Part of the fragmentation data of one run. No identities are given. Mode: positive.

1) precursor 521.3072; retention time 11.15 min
82.9471	100
85.1041	66
123.0768	57
133.1020	107
144.9969	77
155.1022	79
158.1164	57
165.1234	57
183.1168	45
184.0678	68
184.9501	73
185.1227	70
191.0715	66
197.0441	61
215.1881	66
221.1396	64
243.0032	66
263.1319	84
295.0856	64
298.1352	50
305.1664	59
331.1265	57
331.2964	52
336.2563	90
337.1195	61
359.1761	47
393.2917	50
433.2640	52
446.2049	64
457.8244	47
471.9273	48
478.3589	50
483.1208	47
518.4003	57
519.2540	77
521.3098	999

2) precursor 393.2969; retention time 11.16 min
80.9560	99
99.1171	108
107.0885	62
115.0776	113
131.0722	113
136.9326	69
156.8908	60
157.0152	64
165.1268	67
181.0758	78
184.0371	64
184.0725	184
209.0834	83
215.1383	80
219.8575	103
240.0816	71
245.1116	103
250.2529	62
262.2504	73
263.2617	62
264.2731	60
289.1815	67
325.0864	78
333.2383	53
348.1738	94
353.1726	92
353.2803	193
356.1537	60
359.2771	85
359.7866	60
364.1478	67
368.2816	154
373.1885	55
385.3397	108
391.1593	69
393.2986	999

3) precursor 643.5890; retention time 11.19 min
104.9856	150
121.0130	227
122.0119	132
123.0421	110
132.0146	139
153.0014	179
155.0230	168
171.0134	329
173.0095	117
178.0956	113
184.0720	161
235.0933	161
238.0923	135
238.9779	135
281.1386	220
285.1415	121
293.1301	143
305.0337	113
311.1427	110
326.1269	132
346.2034	117
367.2184	117
369.1738	113
392.3124	117
428.2485	128
441.2460	220
470.0941	121
478.3310	117
526.2444	165
530.3689	150
547.1799	128
603.4977	113
636.1890	245
641.3181	132
641.4761	121
643.5882	999

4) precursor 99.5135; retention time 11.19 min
79.0007	147
83.9955	85
88.0052	381
97.0094	999
98.0085	525

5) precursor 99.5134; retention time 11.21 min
88.0081	999
89.0053	232
97.0099	842
98.0069	671

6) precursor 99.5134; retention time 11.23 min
78.9982	207
87.0049	217
88.0054	372
89.0081	240
96.0092	174
97.0100	556
98.0101	999

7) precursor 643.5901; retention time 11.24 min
80.9491	157
89.0590	179
103.0025	153
118.0889	171
121.0140	306
135.0862	190
137.0119	712
151.1508	123
181.0825	134
195.0994	153
211.0874	123
219.1592	127
223.0967	149
263.1237	134
311.1431	127
325.8688	179
327.1446	130
333.1295	138
339.1393	198
391.3089	540
397.2499	145
400.1510	127
422.8015	127
464.6534	142
550.8745	153
583.9102	157
597.0838	209
601.4877	130
601.8867	164
604.1841	138
611.2677	134
621.1248	175
640.3359	134
641.3589	473
641.4753	164
643.5891	999

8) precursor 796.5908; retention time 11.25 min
82.0756	34
86.0980	65
125.0010	138
146.9879	37
169.0333	41
184.0738	999
185.0753	106
198.0920	34
269.9634	30
341.1904	47
363.1377	34
381.1960	36
399.3400	30
424.2324	31
463.2506	39
481.3643	32
503.4715	34
575.5016	32
581.3644	32
603.5433	33
611.1713	30
753.1677	36
777.6210	36
796.5812	207

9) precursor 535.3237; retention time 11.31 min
98.0638	90
123.0395	97
141.0526	78
173.0279	80
178.1273	100
189.9786	126
196.9785	78
212.9895	97
224.0661	73
233.0825	95
235.1707	97
241.9654	75
249.9009	87
251.1239	78
259.0612	73
267.9342	83
273.1614	90
281.2870	78
283.0489	85
283.2720	112
288.7287	85
307.1119	134
307.1919	80
327.0414	126
342.3193	73
356.0851	124
368.7913	136
420.2449	105
479.2480	87
495.0504	83
497.7422	102
508.2758	97
512.2415	87
514.6594	75
533.2608	95
535.3246	999

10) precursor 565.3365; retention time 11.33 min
80.0548	91
123.0444	62
127.0350	76
154.0565	76
158.9905	93
162.9900	101
163.0143	64
171.1016	64
172.0871	66
184.0695	89
191.0639	187
221.0800	80
221.1170	58
225.0715	70
239.0197	82
246.0978	74
271.1174	74
305.1844	101
313.2736	74
319.2019	56
345.1815	74
351.1182	80
389.2795	66
398.7634	78
399.2528	74
415.2438	58
468.3129	84
481.2039	62
502.3309	56
519.3217	56
526.9170	62
544.4252	62
562.4103	76
563.2527	142
563.4510	82
565.3339	999

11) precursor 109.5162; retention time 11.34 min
77.9992	94
79.0030	124
82.9945	44
83.9980	55
84.9950	54
87.0035	52
88.0050	999
94.0023	68
96.0120	72
97.0119	791
98.0110	150
106.0162	449

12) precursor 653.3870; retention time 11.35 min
82.9463	58
95.0484	72
115.0785	66
125.0908	79
127.0789	58
140.0705	72
141.1691	103
145.1002	91
164.0877	95
169.0851	56
177.0986	60
181.0826	87
184.0733	105
209.0785	103
283.1031	67
287.1069	72
293.1189	77
299.0248	91
309.1444	62
332.1342	58
337.2404	56
357.0749	73
401.2685	79
430.1588	79
467.2910	67
478.3361	81
529.9188	60
542.9663	64
543.3118	60
598.4012	67
616.6381	58
617.2078	72
625.5459	73
650.4249	89
651.3671	91
653.3898	999

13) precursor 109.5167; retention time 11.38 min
77.9991	313
79.0004	999
82.9369	131
83.9990	218
87.0025	353
87.8851	127
88.0046	741
88.0703	79
93.0047	155
96.0114	155
97.0103	840
98.0015	198
98.8764	131
98.9523	123
106.0163	87

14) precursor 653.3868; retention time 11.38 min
81.0722	47
95.0851	54
96.0421	48
101.0973	50
119.0841	53
123.0422	96
130.1023	80
151.0753	47
171.1201	60
183.0321	48
183.1185	44
194.9482	47
215.0116	47
227.0258	54
251.1226	45
253.1844	58
257.0427	58
258.2600	54
261.1484	45
283.1205	53
283.1527	48
285.0576	47
285.2051	45
317.1701	58
331.1889	69
334.2217	72
356.7990	48
475.2302	47
503.3750	54
561.2717	45
590.2994	63
618.0665	54
644.6955	50
651.3668	83
651.5170	102
653.3876	999

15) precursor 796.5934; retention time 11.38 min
123.0406	31
125.0000	159
184.0742	999
185.0772	40
211.1002	33
443.2643	33
794.5258	38
794.8068	35

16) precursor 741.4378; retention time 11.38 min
81.0727	46
97.0678	49
120.0905	47
123.1273	45
124.9848	61
125.0001	99
127.0170	41
139.0406	49
184.0745	999
193.0874	50
197.0258	49
204.0863	43
210.9902	49
229.0044	45
233.1992	45
239.1139	43
263.2366	44
267.1203	45
306.2734	101
315.1794	47
320.8955	45
337.2749	99
338.2895	54
351.0471	44
365.1850	74
409.1945	44
411.7944	49
435.2773	63
475.0133	47
478.3310	93
506.3554	61
601.5231	57
603.5395	194
604.5346	55
739.4135	46
741.4374	389

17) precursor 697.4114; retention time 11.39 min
113.0627	91
121.1028	75
126.0288	88
137.1168	78
149.1336	88
151.0751	81
161.1189	111
168.0764	96
179.0647	75
180.1161	91
184.0757	194
187.0026	88
223.0590	75
226.0450	83
237.1049	111
242.9389	81
270.1465	98
277.1238	83
282.0126	83
296.9325	81
329.1615	131
331.1534	88
337.1258	101
350.1730	106
363.1806	91
437.2245	75
464.2162	88
499.1977	86
527.2501	78
582.2441	75
653.4391	96
679.6078	91
694.4818	108
694.6353	111
695.4718	81
697.4142	999

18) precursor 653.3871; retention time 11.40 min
117.0955	78
123.0408	62
133.0862	73
151.0805	50
161.1324	78
195.0786	64
205.1206	57
210.9835	50
237.1102	53
238.9819	59
251.1409	62
258.9811	57
282.2833	62
292.1208	66
295.1201	103
330.1562	66
331.1678	53
343.1779	57
352.1847	53
389.2684	59
427.2504	57
478.3252	50
479.3369	55
480.7393	75
508.2574	55
541.2552	60
547.2638	64
555.3852	51
584.0523	66
587.2075	55
627.3886	51
650.4425	92
651.1188	53
651.2831	55
651.5298	101
653.3876	999

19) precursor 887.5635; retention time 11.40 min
77.0409	120
102.0640	120
123.1177	104
151.1124	104
175.1379	142
184.0748	461
189.9870	123
199.1484	109
221.1161	145
248.9027	101
251.9539	115
258.0044	101
268.0063	106
279.0885	104
281.0271	115
283.0117	98
283.0396	90
323.2955	101
342.2120	109
342.3069	136
437.1786	96
458.2950	109
478.3368	104
502.3416	161
503.6040	98
504.0911	93
526.4151	128
528.2514	112
627.5334	999
628.5292	775
629.5399	183
657.3564	98
669.3110	104
837.4779	101
842.5422	106
844.9885	96

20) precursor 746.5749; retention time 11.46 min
86.0963	40
99.1163	33
123.0415	36
125.0002	106
184.0741	999
185.0780	106
399.1931	30
603.5386	188
742.4379	32
746.5788	172

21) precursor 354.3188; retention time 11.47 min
75.0274	57
77.0074	152
99.0631	92
101.0458	71
111.1182	30
113.0778	35
117.0745	67
121.0715	40
129.0714	58
130.0752	37
131.0891	44
147.0863	76
149.1014	58
158.9945	52
161.0996	30
215.1336	36
224.0994	40
295.2845	83
313.2913	519
331.3040	999
332.3050	293
333.3032	107
349.3107	161
350.3226	34
354.3193	577

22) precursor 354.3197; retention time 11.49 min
75.0264	56
77.0056	63
93.0367	77
95.0173	184
111.0620	53
113.0786	53
117.0739	87
121.0669	45
129.0734	34
131.0880	128
132.0899	42
147.0863	79
196.9815	32
221.0808	32
223.0987	79
261.0714	38
261.2391	32
295.2872	145
296.1237	35
308.8913	39
311.2752	31
313.2942	327
314.2959	144
315.3105	34
331.3033	999
332.3076	263
333.3072	37
349.3103	55
350.3154	61
354.3204	406

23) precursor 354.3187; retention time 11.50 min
75.0273	98
77.0063	70
85.1038	33
93.0378	50
95.0177	245
97.0495	45
99.0640	164
101.0420	93
107.0521	33
111.0653	40
113.0774	91
117.0762	114
127.0979	37
129.0769	30
131.0890	117
145.1043	45
147.0851	118
231.1477	36
279.1518	35
295.2778	82
313.2950	420
314.2998	141
331.3046	999
332.3060	222
333.3052	45
335.3047	41
349.3149	117
354.3188	502

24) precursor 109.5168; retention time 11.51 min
88.0050	999
88.0293	53
96.0130	113
97.0111	694
98.0161	129
98.9488	36
98.9653	55
106.0164	383
107.0183	197

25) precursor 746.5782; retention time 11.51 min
104.1068	36
125.0018	115
184.0749	999
185.0789	95
267.2662	48
393.2183	33
603.5214	86
604.5343	101
744.5517	59
746.5806	253

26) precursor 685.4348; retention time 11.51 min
85.1004	67
132.0095	84
135.0433	84
152.0683	84
155.1062	101
169.9462	76
184.0765	105
191.0014	84
210.1147	101
222.0856	65
223.0919	70
243.1738	72
244.0129	84
257.1027	67
289.9700	95
294.0068	86
348.9436	80
353.2878	287
355.2901	67
367.7560	72
390.2201	76
401.8335	57
433.3665	61
442.2652	67
443.2336	67
511.6726	70
552.3239	67
578.2076	67
585.4058	65
597.9479	59
623.3303	84
633.2139	80
644.5998	78
651.5372	72
683.3680	190
685.4331	999

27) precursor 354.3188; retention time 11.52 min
75.0272	76
77.0081	43
85.1015	33
95.0186	118
99.0641	119
101.0434	43
113.0784	52
117.0767	104
131.0903	96
135.0824	38
147.0842	51
149.1003	35
313.2937	218
314.3010	56
331.3031	999
332.3050	261
333.3063	41
349.3142	43
354.3198	400

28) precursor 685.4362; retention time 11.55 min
82.9463	49
85.0630	50
95.0146	52
123.0413	60
144.0788	65
165.1675	68
184.0725	157
185.1162	62
201.0095	63
205.8998	53
227.0438	60
233.1382	71
242.0543	56
272.1159	59
315.0231	47
320.1672	65
321.1422	63
323.1481	56
325.1423	83
325.2307	50
329.1713	66
338.1906	49
359.0216	50
367.2699	49
373.2037	50
403.2427	49
433.2462	59
462.0308	53
480.0304	49
524.3879	53
541.8900	50
577.3715	52
623.2995	49
673.3035	63
683.3651	128
685.4329	999

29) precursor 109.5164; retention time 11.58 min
79.0003	198
79.0462	52
79.9974	57
80.0536	35
80.9385	64
86.0288	39
88.0056	999
93.0031	42
95.9970	45
96.0099	59
97.0113	784
98.0011	75
98.0136	86
99.0021	45
103.8931	49
106.0153	170
107.0177	127

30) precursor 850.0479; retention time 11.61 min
90.9780	76
104.1087	60
125.0077	55
139.0763	76
164.0846	61
184.0733	344
215.1226	91
229.9277	53
244.9266	68
246.9147	60
255.1137	116
293.9882	76
299.9214	71
305.2584	57
317.9050	57
340.9178	55
353.1664	78
371.0997	78
378.9348	60
401.2671	57
423.2167	75
451.9485	68
491.2934	61
502.3181	80
504.3446	57
548.3741	58
549.2503	66
554.0045	57
563.9761	65
588.3779	55
603.1909	55
675.9921	60
807.9971	999
809.0115	291
847.6523	63
850.0456	178

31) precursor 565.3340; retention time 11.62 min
97.0647	74
99.0461	59
109.1054	67
123.0437	140
146.9137	73
165.1722	107
169.0894	55
209.1068	57
223.0543	59
249.0972	78
266.1140	59
267.8950	69
269.1439	71
283.1220	71
283.2998	71
286.1465	57
293.1295	100
293.9368	73
310.3022	71
319.1148	59
331.3022	86
341.1306	71
345.2209	57
354.9816	83
419.2231	59
497.2685	80
502.3414	76
505.8049	74
506.3561	67
518.0333	57
525.3827	57
525.9215	97
532.7339	69
563.2598	74
563.3845	133
565.3323	999

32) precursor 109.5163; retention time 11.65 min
78.9997	432
83.9065	43
83.9984	70
87.0081	133
88.0058	913
89.0021	88
97.0106	999
98.0020	137
98.0141	280
98.9594	55
99.9629	63
106.0181	287

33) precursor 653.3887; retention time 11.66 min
95.0860	92
121.0147	64
133.0135	58
172.0678	52
182.9720	52
183.0335	67
197.0820	56
205.1240	58
210.0202	73
219.1078	73
223.0329	70
255.1224	86
265.0350	61
280.0898	52
293.1282	59
325.1582	52
331.1385	106
338.1612	52
361.1576	56
368.1682	67
385.9605	53
437.1905	61
451.0859	53
464.2145	52
477.3027	62
523.2841	58
527.1776	56
552.7299	64
577.1574	53
640.5650	56
647.2106	72
649.1360	97
650.3101	67
651.4325	92
651.4675	56
653.3912	999

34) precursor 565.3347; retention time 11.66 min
77.0056	100
96.9215	74
109.0648	68
121.9792	70
125.0040	76
137.0955	72
140.0712	66
165.0506	120
174.1495	72
175.1177	78
181.0835	74
184.0729	68
189.9752	74
211.0960	80
221.0854	158
248.9843	98
263.1924	82
268.2780	68
282.2792	100
291.1660	74
295.1991	74
310.3249	74
325.1300	70
327.0715	68
331.2166	70
331.9682	88
341.1143	72
352.8906	68
359.9584	70
363.2175	70
487.2198	68
490.3348	68
496.3818	72
548.5499	72
563.3593	70
565.3340	999

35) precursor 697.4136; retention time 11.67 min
87.0456	53
125.0602	73
134.1074	57
136.1037	64
147.1138	62
174.9879	50
191.9902	69
194.9956	55
199.0904	84
200.9902	52
212.1383	68
224.9890	61
225.0725	80
279.2233	66
303.0972	84
304.9799	53
315.2192	94
328.9321	53
377.2640	64
399.1960	105
439.3159	71
440.3413	57
441.1973	55
471.0307	53
517.4010	52
547.3654	53
609.3261	61
619.9995	66
634.4318	53
638.3616	62
676.6053	85
677.6521	57
679.4473	75
680.8596	52
695.6352	61
697.4092	999

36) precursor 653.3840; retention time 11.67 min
85.1035	82
89.0593	82
134.0948	71
144.9569	73
149.0459	99
168.0774	75
175.1543	90
184.0733	241
195.1062	73
197.1377	75
213.1194	73
233.1053	71
235.0510	75
237.1068	77
267.0014	99
281.1701	71
293.9886	118
306.1039	71
315.1766	75
339.1461	71
347.2762	69
351.1955	103
353.2101	75
379.7416	88
434.2916	90
445.2318	88
470.7592	69
479.1879	80
481.3765	88
592.8126	73
600.4142	71
607.3261	90
611.3157	86
650.7323	86
651.3438	73
653.3853	999

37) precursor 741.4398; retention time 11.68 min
85.1022	62
104.1089	71
124.9982	64
155.0294	73
177.1722	75
184.0745	999
227.0526	81
227.1271	64
239.0834	57
239.9952	56
249.1038	59
265.2706	57
277.2386	68
279.1550	75
281.1645	59
290.0916	59
299.0604	91
306.2729	92
308.2561	78
334.9529	68
336.2255	57
386.1789	103
408.2470	65
409.2518	79
478.3327	203
479.3366	62
505.3625	67
576.2493	64
599.5221	57
601.5150	84
602.5455	65
603.5365	337
604.5424	62
683.5206	56
739.8656	59
741.4430	535

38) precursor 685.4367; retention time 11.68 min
100.0480	16
115.0795	24
123.0815	36
133.0882	17
137.0577	18
139.0390	20
139.0536	15
147.8583	16
149.0658	26
153.0587	15
169.0919	22
208.1317	16
266.0028	17
285.0199	19
297.0943	22
325.1635	30
326.1290	18
353.2854	68
354.2596	15
357.7616	23
360.0488	18
363.1823	22
371.1056	28
384.1866	21
387.2317	16
448.2951	16
489.0246	19
524.4131	40
525.4000	16
597.9425	18
641.9890	16
646.3376	21
661.1016	16
661.3985	19
666.4848	17
685.4340	999

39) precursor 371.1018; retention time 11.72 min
75.0427	92
91.0612	325
101.0616	72
120.0899	140
129.0581	397
132.9890	88
147.0548	115
159.1171	77
163.0754	83
181.0843	72
215.0261	108
223.9347	115
225.1325	72
235.2543	83
249.9857	135
267.0013	135
268.9771	117
283.0330	126
285.0099	688
286.0198	228
287.0022	131
299.0666	151
303.0092	86
311.0928	97
316.2713	90
323.7814	115
328.1319	95
354.3313	110
355.0689	999
356.0750	372
369.1514	162
369.1954	115
369.2543	160
369.2830	104
369.3489	133
369.4308	99

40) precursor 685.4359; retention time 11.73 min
95.0862	30
97.0672	25
131.0688	20
163.0826	27
188.1069	20
209.0048	20
209.0839	27
215.0198	21
229.1564	37
232.1334	20
241.1976	23
242.1339	19
268.0110	23
281.0506	28
287.1215	19
292.9111	21
303.1075	20
325.1245	24
353.2877	45
354.2888	35
372.0981	25
430.2843	21
440.0465	23
444.3307	20
445.2099	19
447.1100	22
467.3077	21
481.2897	21
489.7973	21
524.4106	51
641.3427	19
666.4852	19
675.5535	24
682.4109	25
683.7865	30
685.4349	999

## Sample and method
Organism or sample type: Mus musculus
Instrument: maXis 4G
Preparation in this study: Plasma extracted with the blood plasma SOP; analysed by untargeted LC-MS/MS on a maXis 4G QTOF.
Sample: group: specific-pathogen-free mouse
Data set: Nobel twin study blood plasma
Keywords: blood, serum, twins, NAFLD, Cirrhosis
